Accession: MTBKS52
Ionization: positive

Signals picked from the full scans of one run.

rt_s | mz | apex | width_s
1036 | 662.656 | 7.9e1 | 4
1036 | 676.667 | 7.8e1 | 8
1036 | 649.632 | 6.6e1 | 16
1036 | 614.558 | 5.8e1 | 4
1036 | 659.618 | 5.1e1 | 8
1036 | 556.573 | 4.5e1 | 11
1036 | 627.553 | 3.9e1 | 9
1036 | 362.922 | 3.9e1 | 9
1036 | 683.619 | 3.2e1 | 2
1036 | 569.582 | 3.2e1 | 4
1036 | 663.647 | 5.5e1 | 5
1036 | 563.526 | 5.3e1 | 17
1036 | 273.166 | 5.1e1 | 13
1036 | 584.607 | 4.3e1 | 3
1036 | 182.190 | 4.1e1 | 21
1036 | 525.509 | 3.9e1 | 8
1036 | 612.636 | 3.9e1 | 5
1036 | 537.911 | 2.1e1 | 4
1036 | 542.450 | 1.9e1 | 5
1037 | 562.527 | 7.8e1 | 39
1037 | 651.650 | 6.5e1 | 3
1037 | 617.567 | 5.9e1 | 15
1037 | 526.529 | 5.7e1 | 15
1037 | 399.311 | 5.7e1 | 13
1037 | 535.495 | 3.6e1 | 6
1037 | 229.140 | 3.3e1 | 9
1037 | 523.497 | 3.0e1 | 5
1037 | 401.935 | 2.8e1 | 13
1037 | 538.525 | 8.0e1 | 5
1037 | 690.671 | 8.0e1 | 12
1037 | 574.524 | 6.1e1 | 26
1037 | 673.632 | 5.5e1 | 11
1037 | 487.359 | 4.9e1 | 3
1037 | 629.565 | 4.6e1 | 4
1037 | 775.529 | 4.6e1 | 4
1037 | 553.549 | 4.1e1 | 4
1037 | 728.698 | 3.9e1 | 6
1037 | 215.121 | 3.0e1 | 6
1037 | 721.746 | 2.9e1 | 4
1037 | 533.484 | 2.9e1 | 6
1037 | 703.564 | 2.5e1 | 6
1037 | 557.476 | 2.1e1 | 9
1037 | 761.738 | 2.0e1 | 5
1038 | 678.678 | 7.4e1 | 8
1038 | 540.542 | 6.2e1 | 19
1038 | 960.565 | 6.2e1 | 9
1038 | 696.651 | 6.2e1 | 8
1038 | 750.518 | 3.1e1 | 3
1038 | 544.474 | 3.0e1 | 10
1038 | 605.897 | 2.5e1 | 12
1038 | 144.983 | 5.9e1 | 31
1038 | 549.508 | 4.9e1 | 12
1038 | 546.497 | 4.7e1 | 19
1038 | 129.988 | 4.7e1 | 22
1038 | 724.681 | 4.1e1 | 9
1038 | 498.498 | 3.1e1 | 9
1039 | 604.571 | 9.6e1 | 9
1039 | 582.589 | 9.2e1 | 36
1039 | 638.646 | 8.3e1 | 9
1039 | 736.723 | 3.3e1 | 2
1039 | 455.306 | 2.5e1 | 4
1039 | 673.889 | 2.3e1 | 7
1039 | 686.522 | 4.8e1 | 3
1039 | 545.474 | 3.2e1 | 13
1039 | 541.539 | 3.1e1 | 11
1039 | 667.575 | 3.0e1 | 4
1039 | 498.897 | 2.9e1 | 8
1039 | 528.546 | 2.6e1 | 5
1039 | 737.703 | 2.4e1 | 6
1040 | 538.532 | 7.3e1 | 13
1040 | 591.559 | 6.5e1 | 16
1040 | 645.601 | 6.4e1 | 19
1040 | 649.642 | 6.0e1 | 4
1040 | 688.668 | 5.8e1 | 4
1040 | 600.542 | 5.4e1 | 8
1040 | 572.513 | 4.1e1 | 6
1040 | 701.667 | 3.2e1 | 6
1040 | 605.569 | 7.1e1 | 5
1040 | 593.574 | 6.9e1 | 31
1040 | 666.686 | 6.3e1 | 5
1040 | 581.572 | 6.0e1 | 18
1040 | 601.540 | 5.3e1 | 13
1040 | 575.524 | 4.9e1 | 38
1040 | 811.497 | 4.3e1 | 3
1040 | 531.390 | 4.2e1 | 5
1040 | 756.691 | 2.8e1 | 3
1041 | 644.602 | 8.2e1 | 4
1041 | 614.548 | 5.6e1 | 5
1041 | 522.497 | 4.8e1 | 17
1041 | 684.636 | 4.6e1 | 6
1041 | 586.530 | 4.5e1 | 4
1041 | 613.538 | 4.0e1 | 4
1041 | 703.675 | 3.3e1 | 3
1041 | 532.485 | 3.0e1 | 5
1041 | 304.976 | 2.8e1 | 4
1041 | 824.565 | 2.0e1 | 2
1041 | 568.578 | 7.1e1 | 4
1041 | 611.621 | 4.7e1 | 8
1041 | 671.621 | 4.6e1 | 7
1041 | 629.563 | 4.5e1 | 4
1041 | 654.590 | 3.9e1 | 6
1041 | 542.557 | 3.8e1 | 7
1041 | 570.472 | 3.1e1 | 8
1041 | 711.638 | 2.9e1 | 8
1041 | 773.783 | 2.7e1 | 5
1041 | 585.616 | 2.2e1 | 6
1041 | 197.973 | 2.1e1 | 6
1042 | 676.654 | 8.3e1 | 25
1042 | 568.570 | 8.1e1 | 13
1042 | 158.965 | 7.8e1 | 14
1042 | 647.613 | 6.8e1 | 18
1042 | 663.651 | 6.8e1 | 8
1042 | 680.682 | 6.4e1 | 6
1042 | 560.509 | 5.1e1 | 13
1042 | 670.622 | 4.9e1 | 6
1042 | 657.610 | 4.8e1 | 3
1042 | 691.683 | 4.1e1 | 4
1042 | 546.492 | 3.9e1 | 22
1042 | 641.572 | 3.9e1 | 8
1042 | 523.503 | 2.7e1 | 5
1042 | 514.521 | 2.6e1 | 7
1042 | 676.662 | 7.7e1 | 9
1042 | 656.606 | 5.9e1 | 16
1042 | 702.679 | 5.8e1 | 6
1042 | 553.542 | 5.0e1 | 12
1042 | 455.314 | 3.7e1 | 3
1042 | 506.468 | 2.9e1 | 10
1042 | 667.693 | 2.8e1 | 5
1042 | 754.698 | 2.3e1 | 7
1042 | 530.849 | 2.1e1 | 7
1043 | 662.645 | 9.7e1 | 24
1043 | 567.555 | 5.1e1 | 6
1043 | 510.492 | 5.0e1 | 13
1043 | 623.430 | 4.8e1 | 6
1043 | 421.324 | 4.8e1 | 4
1043 | 587.521 | 4.3e1 | 7
1043 | 539.525 | 3.8e1 | 6
1043 | 549.520 | 3.8e1 | 5
1043 | 498.897 | 2.7e1 | 3
1043 | 537.911 | 2.2e1 | 4
1043 | 265.962 | 9.3e1 | 29
1043 | 678.664 | 7.7e1 | 6
1043 | 607.583 | 6.8e1 | 2
1043 | 658.611 | 6.5e1 | 12
1043 | 643.583 | 5.0e1 | 6
1043 | 469.918 | 3.9e1 | 14
1043 | 744.710 | 3.8e1 | 5
1044 | 352.353 | 5.4e1 | 3
1044 | 443.321 | 5.3e1 | 4
1044 | 455.308 | 3.6e1 | 3
1044 | 496.484 | 3.3e1 | 5
1044 | 533.471 | 2.5e1 | 6
1044 | 590.558 | 8.7e1 | 25
1044 | 589.532 | 4.9e1 | 4
1044 | 730.694 | 4.3e1 | 4
1044 | 399.305 | 3.7e1 | 8
1044 | 558.495 | 3.7e1 | 10
1044 | 699.656 | 2.6e1 | 10
1045 | 661.634 | 5.6e1 | 11
1045 | 720.712 | 5.3e1 | 4
1045 | 710.666 | 4.0e1 | 4
1045 | 551.529 | 3.9e1 | 5
1045 | 584.597 | 3.9e1 | 5
1045 | 573.498 | 3.5e1 | 5
1045 | 625.646 | 3.4e1 | 5
1045 | 229.144 | 3.0e1 | 4
1045 | 494.471 | 2.9e1 | 7
1045 | 764.516 | 2.5e1 | 5
1045 | 692.690 | 8.0e1 | 18
1045 | 605.575 | 6.3e1 | 18
1045 | 675.640 | 5.3e1 | 5
1045 | 728.689 | 4.0e1 | 10
1045 | 537.506 | 3.2e1 | 4
1045 | 630.495 | 3.2e1 | 5
1045 | 523.491 | 2.7e1 | 6
1046 | 718.691 | 5.1e1 | 3
1046 | 533.477 | 2.8e1 | 3
1046 | 511.488 | 2.3e1 | 9
1046 | 492.447 | 2.1e1 | 11
1046 | 794.425 | 7.4e1 | 3
1046 | 748.436 | 6.2e1 | 3
1046 | 642.585 | 6.2e1 | 18
1046 | 933.490 | 5.6e1 | 4
1046 | 567.564 | 5.1e1 | 8
1046 | 1040.486 | 3.7e1 | 3
1046 | 863.595 | 3.3e1 | 3
1046 | 528.544 | 2.8e1 | 6
1046 | 743.698 | 2.4e1 | 4
1047 | 616.565 | 7.9e1 | 21
1047 | 726.437 | 7.0e1 | 5
1047 | 1221.740 | 6.6e1 | 5
1047 | 839.444 | 6.0e1 | 4
1047 | 595.590 | 5.7e1 | 15
1047 | 862.603 | 5.7e1 | 3
1047 | 844.591 | 5.6e1 | 3
1047 | 788.464 | 4.9e1 | 2
1047 | 657.601 | 4.7e1 | 14
1047 | 665.356 | 4.6e1 | 2
1047 | 705.388 | 4.6e1 | 2
1047 | 698.635 | 4.5e1 | 4
